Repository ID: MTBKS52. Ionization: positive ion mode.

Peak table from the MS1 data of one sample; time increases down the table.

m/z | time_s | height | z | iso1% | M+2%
258.883 | 1156 | 1.7e1 | - | - | -
101.968 | 1156 | 4.1e0 | - | - | -
139.961 | 1158 | 1.6e1 | - | - | -
106.993 | 1158 | 7.1e0 | - | - | -
126.955 | 1159 | 5.3e0 | - | - | -
130.965 | 1159 | 3.3e1 | - | - | -
303.884 | 1160 | 8.1e0 | - | - | -
101.963 | 1160 | 4.1e0 | - | - | -
119.055 | 1160 | 3.0e0 | - | - | -
146.941 | 1161 | 1.9e1 | - | - | -
135.944 | 1161 | 3.4e1 | - | - | -
217.865 | 1162 | 3.0e0 | - | - | -
195.915 | 1162 | 9.9e0 | - | - | -
218.869 | 1162 | 3.0e0 | - | - | -
116.948 | 1162 | 3.0e0 | - | - | -
107.950 | 1163 | 1.6e1 | - | - | -
454.788 | 1163 | 3.0e0 | - | - | -
130.014 | 1164 | 3.0e0 | - | - | -
135.950 | 1165 | 3.0e1 | - | - | -
139.965 | 1165 | 2.1e1 | - | - | -
143.962 | 1166 | 3.5e1 | - | - | -
363.787 | 1166 | 5.1e0 | - | - | -
265.885 | 1166 | 5.1e0 | - | - | -
154.959 | 1166 | 5.1e0 | - | - | -
453.785 | 1167 | 1.0e1 | - | - | -
182.971 | 1167 | 8.1e0 | - | - | -
157.032 | 1167 | 2.0e0 | - | - | -
128.033 | 1167 | 3.9e0 | - | - | -
